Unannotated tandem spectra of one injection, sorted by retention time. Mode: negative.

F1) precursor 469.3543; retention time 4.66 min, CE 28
469.3509[100]
112.9862[39]
297.2437[38]
59.0142[36]
411.3130[32]
57.0348[27]
451.3386[21]
68.9948[20]
311.2592[16]
73.0289[15]

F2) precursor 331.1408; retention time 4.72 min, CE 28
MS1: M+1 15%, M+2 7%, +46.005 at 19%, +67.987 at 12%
331.1397[100]
112.9860[67]
59.0141[66]
87.0090[52]
99.0457[48]
57.0350[30]
68.9948[29]
199.8654[29]
61.9536[27]
143.0731[26]

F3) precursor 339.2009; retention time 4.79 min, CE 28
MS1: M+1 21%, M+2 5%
339.2005[100]
183.0123[3]
212.9657[1]

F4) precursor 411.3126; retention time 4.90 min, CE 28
59.0142[100]
112.9859[100]
87.0088[77]
393.2986[59]
349.3132[57]
353.2714[55]
375.2955[48]
300.9677[47]
200.8029[38]
275.1687[37]

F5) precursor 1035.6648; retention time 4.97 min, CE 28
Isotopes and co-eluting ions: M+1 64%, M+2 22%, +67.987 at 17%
255.2333[100]
480.3103[38]
540.3317[38]
256.2364[5]
213.0571[3]
481.3092[3]
541.3340[3]

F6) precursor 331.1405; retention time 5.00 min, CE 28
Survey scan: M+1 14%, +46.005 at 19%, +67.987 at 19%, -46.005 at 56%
59.0141[100]
87.0087[99]
331.1393[97]
112.9858[74]
99.0455[65]
97.0662[40]
152.9444[38]
300.9636[36]
57.0348[34]
97.0292[30]

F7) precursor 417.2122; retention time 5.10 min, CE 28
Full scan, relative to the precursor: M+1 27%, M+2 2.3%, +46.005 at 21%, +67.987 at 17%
417.2119[100]
112.9859[6]
289.0548[4]
87.0090[3]
113.0605[2]
106.9262[2]
59.0143[2]
50.9864[2]
226.8660[2]
57.0350[2]

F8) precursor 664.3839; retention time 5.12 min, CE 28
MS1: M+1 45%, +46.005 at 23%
255.2335[100]
664.3765[73]
112.9861[28]
169.0507[21]
125.0612[21]
61.9881[18]
122.9854[16]
605.3069[15]
78.9586[13]
143.0716[11]

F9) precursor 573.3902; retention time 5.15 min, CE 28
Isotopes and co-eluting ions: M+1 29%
288.2931[100]
513.3695[42]
573.3891[7]
289.2965[6]
514.3751[4]
112.9861[3]
242.0781[3]

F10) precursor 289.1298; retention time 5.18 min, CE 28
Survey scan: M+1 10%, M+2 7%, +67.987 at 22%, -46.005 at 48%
289.1315[100]
87.0088[72]
59.0141[59]
57.0349[47]
97.0662[44]
112.9858[25]
99.0458[25]
113.0616[20]
185.0822[20]
71.0132[17]

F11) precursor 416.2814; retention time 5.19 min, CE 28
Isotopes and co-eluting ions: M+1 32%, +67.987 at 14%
112.9862[100]
300.9730[60]
87.0087[50]
59.0141[43]
81.9058[39]

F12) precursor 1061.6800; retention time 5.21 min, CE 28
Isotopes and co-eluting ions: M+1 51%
281.2491[100]
255.2332[65]
480.3099[43]
566.3470[38]
506.3254[35]
540.3315[29]
224.0695[7]
282.2525[6]
242.0806[4]
567.3497[4]

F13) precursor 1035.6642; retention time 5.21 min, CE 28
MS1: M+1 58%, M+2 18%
255.2333[100]
480.3101[67]
540.3316[45]
224.0696[9]
481.3150[5]
256.2365[5]
541.3344[4]

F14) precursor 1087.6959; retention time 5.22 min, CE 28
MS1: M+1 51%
281.2492[100]
566.3467[41]
506.3234[39]
96.9605[9]
282.2519[9]
507.3305[4]
946.6733[4]
399.3878[3]
679.3820[3]

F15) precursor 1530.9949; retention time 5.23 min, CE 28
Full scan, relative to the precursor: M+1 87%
255.2332[100]
480.3099[72]
540.3315[56]
224.0696[9]
256.2361[4]
541.3353[4]
481.3149[4]

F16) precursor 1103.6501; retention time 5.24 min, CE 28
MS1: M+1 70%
112.9860[100]
608.3392[33]
255.2332[32]
113.0250[11]
480.3081[10]
213.0156[8]
300.9703[7]
213.0401[4]
540.3302[4]
145.0504[4]

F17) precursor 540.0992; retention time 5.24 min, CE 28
255.2332[100]
480.3101[71]
224.0698[10]

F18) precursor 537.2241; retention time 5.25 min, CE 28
300.9641[100]
213.0008[97]
479.3752[73]
213.0246[68]
59.0140[63]
120.9006[40]
81.9927[36]

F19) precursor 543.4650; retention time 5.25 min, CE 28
483.3188[100]
256.2368[85]
257.2396[52]
255.2334[38]
258.2422[37]
482.3158[17]
481.3137[16]
224.0691[6]
225.0732[5]
226.0742[5]

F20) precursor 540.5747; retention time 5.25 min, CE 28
255.2332[100]
480.3102[59]
256.2364[12]
224.0696[10]
481.3142[8]
78.9587[3]

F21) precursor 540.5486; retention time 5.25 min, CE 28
255.2333[100]
480.3102[63]
481.3139[13]
224.0697[9]
256.2365[7]

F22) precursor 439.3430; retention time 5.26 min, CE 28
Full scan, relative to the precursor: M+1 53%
439.3366[100]
381.3014[24]
421.3339[13]
87.0088[9]
377.3426[7]
393.3371[6]
403.3207[6]
353.3091[5]
59.0141[5]
300.9555[5]

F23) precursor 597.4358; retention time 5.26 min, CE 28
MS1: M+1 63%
597.4379[100]
214.0696[25]
339.2899[22]
59.0142[21]
411.3494[19]
57.0348[17]
87.0090[16]
300.9663[15]
255.2327[10]
112.9857[10]

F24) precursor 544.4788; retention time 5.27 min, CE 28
484.3214[100]
257.2398[82]
256.2368[61]
258.2419[42]
255.2328[34]
482.3171[28]
483.3151[21]
259.2466[20]
224.0685[5]
300.9568[5]

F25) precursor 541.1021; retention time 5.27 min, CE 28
255.2333[100]
480.3103[68]
256.2367[37]
481.3137[35]
224.0697[10]
78.9587[4]

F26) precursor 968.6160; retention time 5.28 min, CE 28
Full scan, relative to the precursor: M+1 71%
473.2832[100]
474.2865[10]

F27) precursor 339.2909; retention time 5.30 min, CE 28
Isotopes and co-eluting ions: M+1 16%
339.2912[100]
339.3900[1]
339.2119[1]
339.1958[1]

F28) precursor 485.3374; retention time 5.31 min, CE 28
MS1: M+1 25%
288.2932[100]
485.3341[27]
289.2968[6]

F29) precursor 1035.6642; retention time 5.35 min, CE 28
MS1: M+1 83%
255.2331[100]
480.3103[51]
540.3315[41]
452.2778[15]
300.9760[14]
541.3312[6]
224.0694[6]
453.2807[5]
481.3096[5]
256.2349[5]

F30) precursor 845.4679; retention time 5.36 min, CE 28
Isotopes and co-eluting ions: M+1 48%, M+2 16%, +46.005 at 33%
471.0809[100]
125.0182[73]
427.0912[60]
530.1552[42]
443.0858[40]
169.0079[34]
264.0150[33]
141.0132[32]
399.0965[28]
292.0094[24]

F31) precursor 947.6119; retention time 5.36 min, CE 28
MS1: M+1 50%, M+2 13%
255.2332[100]
452.2790[80]
196.0382[10]
453.2814[6]
256.2367[6]

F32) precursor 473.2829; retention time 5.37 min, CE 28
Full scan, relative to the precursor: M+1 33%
473.2831[100]
212.8982[4]
300.9679[4]
212.8719[4]
87.0088[4]
112.9858[4]
59.0142[1]
69.9416[1]
143.0715[1]
429.9177[1]

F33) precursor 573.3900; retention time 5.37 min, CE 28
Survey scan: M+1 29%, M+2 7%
288.2931[100]
513.3696[57]
224.0697[10]
573.3903[7]
289.2966[6]
514.3741[5]

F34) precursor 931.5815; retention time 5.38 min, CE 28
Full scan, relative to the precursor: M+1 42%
281.2491[100]
255.2331[69]
478.2941[61]
452.2786[53]
871.5093[10]
196.0389[9]
256.2365[6]
282.2528[6]
214.0491[5]
152.9962[4]

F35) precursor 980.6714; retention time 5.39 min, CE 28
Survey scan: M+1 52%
255.2332[100]
452.2789[83]
196.0383[10]
453.2823[7]
256.2365[6]

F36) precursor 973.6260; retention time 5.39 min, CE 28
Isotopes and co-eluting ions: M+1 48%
255.2332[100]
452.2789[85]
196.0382[11]
453.2823[8]
256.2362[6]

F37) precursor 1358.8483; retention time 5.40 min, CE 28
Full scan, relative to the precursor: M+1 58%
452.2791[100]
255.2332[99]
196.0388[9]
453.2822[6]
300.9617[5]
452.3523[5]
256.2365[5]

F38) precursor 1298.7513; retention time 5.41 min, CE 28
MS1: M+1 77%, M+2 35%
255.2331[100]
452.2792[67]
196.0379[10]
427.0901[9]
727.3160[9]
471.0778[8]
1180.5961[8]
125.0179[6]
264.0153[6]
255.2032[6]

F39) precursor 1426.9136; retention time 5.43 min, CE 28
255.2329[100]
452.2781[83]
300.9771[29]
973.6177[20]
256.2360[10]
196.0384[8]
453.2818[7]
238.2485[6]

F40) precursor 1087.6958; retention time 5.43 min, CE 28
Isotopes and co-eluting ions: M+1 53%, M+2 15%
281.2491[100]
506.3258[63]
566.3470[47]
224.0695[10]
282.2523[7]
567.3510[6]
507.3324[6]

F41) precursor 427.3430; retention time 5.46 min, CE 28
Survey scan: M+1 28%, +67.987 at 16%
339.2910[100]
427.3478[99]
57.0347[21]
409.3329[15]
297.2439[14]
365.3419[13]
353.3056[12]
112.9861[12]
59.0141[10]
340.2937[10]

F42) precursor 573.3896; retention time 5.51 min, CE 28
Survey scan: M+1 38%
288.2932[100]
513.3699[64]
112.9859[17]
573.3907[9]
224.0689[9]
61.9882[6]
514.3718[6]
289.2965[5]
255.2316[5]
68.9949[4]

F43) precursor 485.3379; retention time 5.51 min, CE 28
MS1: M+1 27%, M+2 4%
288.2932[100]
485.3378[42]
196.0383[10]
289.2964[7]
78.9587[4]

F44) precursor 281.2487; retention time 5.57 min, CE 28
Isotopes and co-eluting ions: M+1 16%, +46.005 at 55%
281.2491[100]
281.1752[1]
281.1379[1]

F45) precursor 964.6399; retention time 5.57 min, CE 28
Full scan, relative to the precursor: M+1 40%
281.2493[100]
288.2932[82]
478.2931[74]
485.3373[67]
196.0377[20]
212.9693[12]
78.9585[12]
479.2989[10]
300.9449[9]
282.2526[9]

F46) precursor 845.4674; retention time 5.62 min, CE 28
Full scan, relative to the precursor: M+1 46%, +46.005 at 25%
471.0815[100]
125.0182[82]
427.0914[67]
264.0149[44]
443.0847[42]
169.0085[40]
141.0135[38]
727.3234[34]
399.0964[31]
301.0663[29]

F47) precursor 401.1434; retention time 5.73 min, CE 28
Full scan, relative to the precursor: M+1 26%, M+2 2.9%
99.9261[100]
401.1421[100]
116.9289[58]
100.9338[39]
115.9210[21]
383.1319[8]
127.9575[7]
84.9388[6]
59.0140[5]
87.0087[4]

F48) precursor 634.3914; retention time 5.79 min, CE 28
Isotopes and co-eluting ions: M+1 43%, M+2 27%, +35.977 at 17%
255.2334[100]
125.0182[92]
141.0132[61]
61.9882[37]
291.0814[27]
140.0053[26]
124.0104[25]
575.3159[23]
213.2451[23]
319.0760[20]

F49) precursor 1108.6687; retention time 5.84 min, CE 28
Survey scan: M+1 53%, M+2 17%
599.3206[100]
283.2648[35]
152.9962[22]
241.0123[18]
600.3268[12]
315.0495[9]
419.2542[4]
78.9586[4]
599.4332[3]

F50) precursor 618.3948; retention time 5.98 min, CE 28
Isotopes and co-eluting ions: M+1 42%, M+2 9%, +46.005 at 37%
275.0863[100]
124.0104[69]
125.0182[61]
140.0053[41]
259.0912[30]
141.0131[26]
303.0818[21]
98.0073[18]
57.9759[11]
362.1559[5]

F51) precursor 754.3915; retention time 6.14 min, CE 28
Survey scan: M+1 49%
427.1587[100]
99.9261[70]
100.9338[58]
115.9212[36]
116.9290[30]
283.2656[17]
428.1597[14]
255.2329[13]
426.3027[10]
164.0716[7]

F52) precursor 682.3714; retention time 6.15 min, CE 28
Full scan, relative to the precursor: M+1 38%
255.2334[100]
682.3749[53]
152.9962[15]
78.9587[12]
283.2656[7]
256.2359[6]
59.0142[5]
391.2267[4]
57.0347[4]
134.9858[4]

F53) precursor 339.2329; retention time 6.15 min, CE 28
339.2356[100]
295.2649[27]
231.1755[12]
161.0606[4]
255.2118[3]
71.0131[3]
213.1519[2]
98.0013[2]
135.0459[2]
123.0455[2]

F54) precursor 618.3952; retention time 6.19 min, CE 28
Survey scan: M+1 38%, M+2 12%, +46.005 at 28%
275.0864[100]
124.0104[51]
125.0183[45]
140.0053[44]
141.0132[29]
259.0914[26]
98.0073[14]
303.0821[12]
57.9759[11]
255.2336[7]

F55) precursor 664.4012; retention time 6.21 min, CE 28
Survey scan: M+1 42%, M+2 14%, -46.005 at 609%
275.0864[100]
124.0103[37]
125.0183[37]
140.0052[34]
141.0132[25]
259.0909[21]
303.0821[19]
283.2648[12]
362.1562[11]
98.0073[10]

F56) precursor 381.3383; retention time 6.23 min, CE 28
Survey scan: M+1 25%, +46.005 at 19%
381.3386[100]
381.4567[1]
381.2249[1]

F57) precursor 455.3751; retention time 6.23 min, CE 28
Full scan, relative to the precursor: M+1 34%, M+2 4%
437.3639[100]
421.3703[80]
395.3578[20]
381.3374[16]
213.0870[16]
59.0141[16]
419.3539[15]
438.3682[13]
422.3701[11]
409.3671[10]

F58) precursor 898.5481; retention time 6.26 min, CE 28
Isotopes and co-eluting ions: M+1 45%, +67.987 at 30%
838.5261[100]
255.2331[69]
283.2651[37]
152.9960[26]
78.9588[21]
839.5261[18]
480.3083[12]
168.0432[8]
852.5331[8]
279.2321[7]

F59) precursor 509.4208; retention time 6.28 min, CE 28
284.2682[100]
283.2648[45]
224.0697[9]
78.9587[6]
285.2711[4]
509.4183[4]
225.0731[4]

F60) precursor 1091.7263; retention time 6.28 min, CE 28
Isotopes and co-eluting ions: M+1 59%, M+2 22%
283.2646[100]
508.3413[65]
568.3621[47]
224.0695[9]
284.2681[7]
509.3454[6]
569.3651[5]

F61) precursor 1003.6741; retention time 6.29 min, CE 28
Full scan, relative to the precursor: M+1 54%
283.2646[100]
480.3099[63]
284.2680[6]
481.3141[5]

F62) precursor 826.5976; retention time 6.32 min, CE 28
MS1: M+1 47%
283.2649[100]
303.2339[90]
508.3417[83]
255.2332[31]
78.9587[8]
224.0698[8]
509.3443[8]
304.2375[8]
284.2679[7]
259.2428[7]

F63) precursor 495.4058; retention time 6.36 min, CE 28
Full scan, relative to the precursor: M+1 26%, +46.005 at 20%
437.3641[100]
495.4026[98]
477.3948[14]
438.3678[13]
421.3695[7]
451.4185[6]
459.3859[6]
433.4077[6]
59.0141[5]
57.0348[5]

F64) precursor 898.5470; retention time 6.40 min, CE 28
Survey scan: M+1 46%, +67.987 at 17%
838.5250[100]
255.2332[69]
283.2648[24]
375.2187[20]
839.5282[17]
480.3098[17]
78.9587[15]
152.9961[13]
256.2373[6]
168.0438[6]

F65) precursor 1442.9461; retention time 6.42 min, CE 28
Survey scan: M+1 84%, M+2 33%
283.2647[100]
480.3099[97]
196.0380[8]
481.3133[7]
284.2676[6]

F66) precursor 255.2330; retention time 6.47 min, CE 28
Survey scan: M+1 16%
255.2333[100]
87.0090[1]

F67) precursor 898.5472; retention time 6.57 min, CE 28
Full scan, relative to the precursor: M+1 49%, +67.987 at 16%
838.5252[100]
255.2331[74]
839.5280[21]
375.2187[16]
283.2651[16]
78.9586[14]
152.9960[12]
480.3114[8]
256.2368[7]
168.0438[6]

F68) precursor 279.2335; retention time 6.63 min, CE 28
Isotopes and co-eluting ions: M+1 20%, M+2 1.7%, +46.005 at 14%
279.2333[100]
279.3069[1]
279.1257[1]
279.1632[1]

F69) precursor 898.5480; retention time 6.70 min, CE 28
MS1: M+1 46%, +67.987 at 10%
838.5257[100]
255.2333[65]
839.5287[22]
283.2650[21]
152.9956[16]
78.9588[15]
281.2485[15]
375.2176[12]
480.3113[8]
852.5482[8]

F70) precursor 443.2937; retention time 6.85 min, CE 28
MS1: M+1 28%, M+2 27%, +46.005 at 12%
283.2641[100]
255.2326[84]
59.0141[78]
215.8789[70]
87.0088[68]
112.9863[62]
72.9924[55]
57.0348[40]
443.2969[39]
120.9074[35]

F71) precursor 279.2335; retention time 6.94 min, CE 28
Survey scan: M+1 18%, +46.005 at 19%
279.2334[100]
211.9168[1]

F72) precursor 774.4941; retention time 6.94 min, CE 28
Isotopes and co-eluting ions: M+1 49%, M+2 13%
267.1969[100]
774.5000[78]
293.1775[54]
255.2333[31]
283.2659[31]
311.1865[29]
311.2242[27]
237.1862[24]
78.9588[13]
196.0382[12]

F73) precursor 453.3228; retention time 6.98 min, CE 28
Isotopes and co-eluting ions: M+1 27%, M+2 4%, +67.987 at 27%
435.3857[100]
391.3967[61]
213.1533[17]
255.2319[16]
300.9700[10]
59.0141[10]
436.3922[10]
407.3926[7]
392.3977[5]
256.2378[4]

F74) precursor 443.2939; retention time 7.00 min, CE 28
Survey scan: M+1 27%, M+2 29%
59.0141[100]
87.0091[76]
300.9820[73]
300.9488[70]
57.0348[70]
97.0660[51]
113.0613[50]
99.0454[41]
130.1707[36]
122.9235[35]

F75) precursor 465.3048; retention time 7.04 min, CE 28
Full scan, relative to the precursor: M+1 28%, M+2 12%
465.3050[100]
96.9605[10]

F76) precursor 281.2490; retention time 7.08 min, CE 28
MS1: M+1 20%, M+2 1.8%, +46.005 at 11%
281.2492[100]
281.3222[1]
281.1737[1]
281.1585[1]

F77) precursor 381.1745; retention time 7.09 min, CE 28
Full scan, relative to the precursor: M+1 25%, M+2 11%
381.1752[100]
116.9289[38]
99.9262[16]
100.9339[9]
84.9386[6]
115.9210[4]
337.1848[4]
73.0288[4]
369.1749[2]
319.1756[1]

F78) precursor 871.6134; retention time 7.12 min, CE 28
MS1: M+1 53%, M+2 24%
465.3047[100]
96.9604[21]
466.3080[10]
255.2327[3]

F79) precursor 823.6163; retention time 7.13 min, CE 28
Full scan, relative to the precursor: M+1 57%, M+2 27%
465.3048[100]
96.9604[23]
466.3084[14]
255.2334[5]

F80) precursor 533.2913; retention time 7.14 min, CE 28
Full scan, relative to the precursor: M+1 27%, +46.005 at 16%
465.3048[100]
96.9604[32]
533.2927[28]
466.3079[9]
337.3117[3]

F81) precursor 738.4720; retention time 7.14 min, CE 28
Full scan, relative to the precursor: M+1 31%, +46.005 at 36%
738.4705[100]
255.2332[95]
465.3048[51]
303.1978[23]
466.3077[19]
241.1963[17]
201.1651[12]
96.9604[12]
140.0121[11]
196.0372[9]

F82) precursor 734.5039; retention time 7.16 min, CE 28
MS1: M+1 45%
734.5048[100]
465.3048[3]
255.2334[2]
300.9462[2]
139.0083[1]
96.9598[1]
79.9568[1]
285.0492[1]
197.9276[1]
409.3957[1]

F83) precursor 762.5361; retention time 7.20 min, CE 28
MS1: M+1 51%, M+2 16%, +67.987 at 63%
762.5362[100]
281.2491[3]
255.2332[2]
71.0494[1]
295.2285[1]
296.2340[1]
301.1801[1]
78.9586[1]
300.9610[1]
61.9882[1]

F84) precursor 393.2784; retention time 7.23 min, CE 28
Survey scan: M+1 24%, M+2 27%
255.2331[100]
300.9479[44]
345.3752[18]
277.0767[15]
62.0902[13]

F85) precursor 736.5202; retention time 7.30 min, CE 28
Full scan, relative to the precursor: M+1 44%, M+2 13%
736.5208[100]
255.2335[7]
61.9881[6]
112.9858[4]
300.9673[4]
68.9947[2]
301.1797[2]
51.9474[1]
130.0628[1]

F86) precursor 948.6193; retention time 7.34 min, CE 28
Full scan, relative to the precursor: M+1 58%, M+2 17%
347.2600[100]
281.2490[82]
868.6102[80]
783.5189[54]
78.9586[23]
869.6107[18]
379.2860[17]
152.9961[17]
809.5369[15]
125.0013[15]

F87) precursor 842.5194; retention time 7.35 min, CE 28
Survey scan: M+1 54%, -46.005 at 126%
283.2646[100]
782.5345[84]
842.5257[74]
255.2335[67]
78.9587[42]
152.9961[42]
319.2286[26]
301.2177[21]
755.4910[17]
783.5361[14]

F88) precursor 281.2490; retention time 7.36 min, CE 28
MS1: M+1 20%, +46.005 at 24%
281.2491[100]
67.0187[1]

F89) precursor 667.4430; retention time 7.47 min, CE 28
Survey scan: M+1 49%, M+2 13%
255.2334[100]
61.9882[51]
256.2362[14]
667.4388[10]
59.0140[7]
71.0130[6]
141.0560[5]
300.9832[5]
257.2388[5]
97.0297[4]

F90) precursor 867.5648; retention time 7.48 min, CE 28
807.5395[100]
255.2333[48]
256.2366[24]
808.5460[18]
328.2365[13]
78.9587[12]
152.9963[12]
327.2339[11]
806.5349[11]
69.0338[10]

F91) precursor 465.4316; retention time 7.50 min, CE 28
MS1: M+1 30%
465.4316[100]
96.9603[1]

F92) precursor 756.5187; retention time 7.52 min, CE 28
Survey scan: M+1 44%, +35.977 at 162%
295.2288[100]
756.5117[81]
281.2493[62]
283.2652[35]
231.1759[24]
195.1392[22]
293.2126[19]
277.2181[18]
255.2337[14]
140.0121[12]

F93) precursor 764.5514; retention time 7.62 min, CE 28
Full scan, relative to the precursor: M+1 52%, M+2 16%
764.5518[100]
84.9501[3]
300.9665[1]
84.9566[1]
191.1315[1]
283.2649[1]
85.0621[1]
191.1507[1]

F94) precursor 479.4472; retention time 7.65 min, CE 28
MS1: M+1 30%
479.4470[100]
283.2659[2]
435.4651[1]
300.9753[1]
57.0349[1]
337.1859[1]
351.2002[1]
119.8603[1]
419.4261[1]

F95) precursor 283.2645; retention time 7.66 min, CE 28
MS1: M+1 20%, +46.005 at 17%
283.2647[100]
239.2022[2]

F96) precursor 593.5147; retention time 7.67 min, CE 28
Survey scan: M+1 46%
593.5221[100]
309.2809[23]
283.2649[13]
87.0089[8]
507.4791[8]
575.5054[7]
547.5127[6]
549.5272[5]
531.5148[5]
535.4719[4]

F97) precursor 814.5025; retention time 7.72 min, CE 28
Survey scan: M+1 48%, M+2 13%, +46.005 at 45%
814.5070[100]
253.2175[93]
152.9962[30]
327.2337[23]
389.2109[18]
78.9587[17]
59.0141[11]
283.2651[10]
255.2335[10]
754.5053[9]

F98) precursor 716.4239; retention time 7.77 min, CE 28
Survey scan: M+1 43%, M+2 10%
61.9882[100]

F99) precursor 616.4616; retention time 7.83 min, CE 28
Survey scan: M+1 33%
350.2379[100]
616.4618[66]
351.2410[6]
255.2325[4]

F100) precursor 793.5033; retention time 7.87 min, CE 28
255.2334[100]
793.5044[35]
327.2340[17]
452.2794[14]
283.2431[7]
341.2130[7]
152.9960[5]
256.2374[5]
78.9587[4]
297.2222[4]

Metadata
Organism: Mus musculus
Acquired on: Thermo Q Exactive HF hybrid Orbitrap
Preparation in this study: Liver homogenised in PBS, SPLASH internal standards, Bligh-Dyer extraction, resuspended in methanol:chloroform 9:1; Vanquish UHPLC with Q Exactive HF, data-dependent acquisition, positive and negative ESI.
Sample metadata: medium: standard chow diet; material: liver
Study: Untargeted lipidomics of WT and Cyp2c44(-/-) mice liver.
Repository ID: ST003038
